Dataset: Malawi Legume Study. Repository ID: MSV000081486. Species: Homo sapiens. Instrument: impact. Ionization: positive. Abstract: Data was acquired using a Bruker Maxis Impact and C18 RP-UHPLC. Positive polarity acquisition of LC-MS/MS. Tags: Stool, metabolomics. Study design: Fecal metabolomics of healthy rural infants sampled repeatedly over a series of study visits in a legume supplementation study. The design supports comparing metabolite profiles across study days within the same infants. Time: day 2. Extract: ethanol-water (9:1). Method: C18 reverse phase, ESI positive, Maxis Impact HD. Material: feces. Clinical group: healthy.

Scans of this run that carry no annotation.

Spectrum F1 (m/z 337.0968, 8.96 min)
m/z: 93.068 95.045 168.982 171.044 179.079 182.983 195.822 196.207 212.245 247.092 250.081 253.089 269.004 308.213
intensity: 81 81 72 66 62 72 78 81 100 66 62 62 66 69

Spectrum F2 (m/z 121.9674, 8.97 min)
m/z: 120.968 121.074 121.090 121.967 122.063 122.098
intensity: 14 22 16 100 19 52

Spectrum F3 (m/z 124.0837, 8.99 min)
m/z: 83.058 84.056 124.087
intensity: 1 1 100

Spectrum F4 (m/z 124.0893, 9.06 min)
m/z: 83.059 84.055 107.065 116.968 124.087
intensity: 6 2 2 2 100

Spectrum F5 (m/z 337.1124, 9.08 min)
m/z: 135.001 148.040 183.061 190.895 254.246 288.969 297.008 303.184
intensity: 49 60 60 100 49 66 80 94

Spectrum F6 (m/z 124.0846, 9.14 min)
m/z: 83.059 84.055 124.087
intensity: 1 2 100

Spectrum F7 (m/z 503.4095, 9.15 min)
m/z: 174.917 184.887 205.119 252.877 366.240 388.856 389.842 437.211 456.834 498.214 501.320 501.379 501.729 503.410
intensity: 8 26 6 16 8 7 7 7 6 7 9 7 7 100

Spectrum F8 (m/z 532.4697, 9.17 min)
m/z: 90.978 128.954 131.082 158.968 184.894 226.899 226.922 226.952 282.282 284.817 294.159 352.841 530.856 532.464
intensity: 7 11 7 11 11 7 7 56 10 9 7 7 10 100

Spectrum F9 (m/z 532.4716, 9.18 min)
m/z: 90.975 158.958 187.146 192.960 200.959 226.952 228.957 284.817 298.013 348.880 380.394 387.410 530.270 532.473
intensity: 4 5 1 1 2 18 2 2 2 1 1 2 1 100

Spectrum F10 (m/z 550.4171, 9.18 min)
m/z: 143.084 146.105 147.123 159.130 184.889 195.101 195.118 197.129 210.124 216.922 298.328 298.352 343.996 458.356
intensity: 42 44 44 54 42 44 49 40 65 100 64 51 53 72

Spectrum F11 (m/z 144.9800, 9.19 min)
m/z: 103.957 117.980 121.966 121.992 123.969 131.961 144.982
intensity: 4 2 100 2 3 11 32

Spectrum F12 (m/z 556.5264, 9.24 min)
m/z: 158.969 226.951 254.284 266.287 284.296 284.811 422.876 520.519 535.525 536.510 538.523 539.542 553.343 556.528
intensity: 13 12 11 13 18 11 12 14 13 21 50 15 11 100

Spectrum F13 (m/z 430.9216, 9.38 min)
m/z: 90.976 144.094 158.967 159.969 163.109 169.161 184.881 191.065 226.870 226.952 228.957 335.909 371.253 429.280
intensity: 35 6 24 6 8 7 11 6 7 100 8 10 8 7

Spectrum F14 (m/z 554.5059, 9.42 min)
m/z: 151.113 216.915 223.104 226.955 252.879 264.270 265.273 299.348 420.788 536.510 537.512 551.630 552.454 552.629
intensity: 9 13 10 12 8 51 10 22 14 22 16 100 10 15

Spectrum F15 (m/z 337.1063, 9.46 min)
m/z: 95.070 138.842 178.144 190.853 198.997 203.048 229.138 277.135 296.147 337.105
intensity: 3 4 4 3 3 4 4 3 3 100

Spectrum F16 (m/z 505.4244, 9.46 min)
m/z: 80.948 152.083 250.256 253.878 268.021 277.879 311.174 371.164 388.845 428.078 457.250 503.284 503.333 505.427
intensity: 5 4 7 5 4 5 4 5 4 5 5 22 10 100

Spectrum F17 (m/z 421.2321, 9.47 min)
m/z: 90.976 141.097 168.969 203.047 221.057 224.174 239.149 259.036 305.206 321.151 323.151 352.801 355.095 421.229
intensity: 8 7 7 6 11 7 13 10 7 8 6 6 7 100

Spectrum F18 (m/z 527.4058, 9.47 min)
m/z: 226.951 245.147 246.149 250.257 264.263 268.270 301.210 327.237 328.225 506.493 507.497 508.494 524.607 527.404
intensity: 7 23 11 24 11 13 7 20 8 26 11 9 9 100

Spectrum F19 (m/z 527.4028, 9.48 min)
m/z: 109.101 209.077 238.258 245.148 250.260 256.059 312.268 327.229 343.141 506.495 507.315 507.508 525.464 527.403
intensity: 6 6 7 53 16 7 9 51 10 14 6 7 7 100

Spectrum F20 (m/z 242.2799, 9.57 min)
m/z: 80.944 90.976 106.950 107.967 119.058 175.033 183.059 200.077
intensity: 47 100 52 81 44 35 32 58

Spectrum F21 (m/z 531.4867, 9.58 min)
m/z: 90.975 158.964 184.892 226.950 252.884 263.957 281.001 324.280 336.936 336.983 414.854 486.925 514.230 531.487
intensity: 24 14 2 59 2 3 3 3 2 2 3 2 3 100

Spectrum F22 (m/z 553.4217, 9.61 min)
m/z: 158.962 191.087 216.925 273.188 298.350 299.350 308.961 325.212 327.026 451.288 550.385 550.631 551.630 553.416
intensity: 4 4 17 9 9 4 4 13 5 4 4 100 55 47

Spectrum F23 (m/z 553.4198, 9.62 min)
m/z: 90.977 216.924 226.948 273.179 274.187 298.349 325.206 330.276 353.052 488.779 550.549 550.631 551.638 553.420
intensity: 4 10 5 20 8 13 17 4 4 4 4 100 43 47

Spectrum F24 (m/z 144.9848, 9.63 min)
m/z: 80.934 87.019 121.966 122.965 123.963 131.961 133.959 144.981
intensity: 1 1 100 2 4 16 1 30

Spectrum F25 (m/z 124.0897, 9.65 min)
m/z: 80.009 83.060 83.078 84.056 124.087
intensity: 1 2 1 1 100

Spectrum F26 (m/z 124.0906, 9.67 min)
m/z: 83.059 84.043 115.964 116.976 124.087
intensity: 2 1 1 1 100

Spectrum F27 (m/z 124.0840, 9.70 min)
m/z: 82.067 83.059 107.064 124.087
intensity: 2 3 1 100

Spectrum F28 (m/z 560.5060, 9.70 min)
m/z: 90.976 137.096 158.963 179.135 191.902 226.950 243.951 263.243 326.879 357.188 377.313 490.961 515.318 560.500
intensity: 31 11 27 10 9 40 10 9 12 9 11 11 9 100

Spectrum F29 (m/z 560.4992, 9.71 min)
m/z: 82.943 90.977 107.965 109.106 158.963 184.888 218.924 226.949 284.816 316.812 338.129 425.008 490.948 560.506
intensity: 4 20 4 5 20 6 4 38 4 4 4 4 4 100

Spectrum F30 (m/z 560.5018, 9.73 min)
m/z: 90.975 146.897 148.011 158.964 226.952 282.282 304.262 326.873 388.181 391.020 421.787 422.966 446.856 560.500
intensity: 4 2 2 6 14 2 3 2 2 2 3 3 2 100
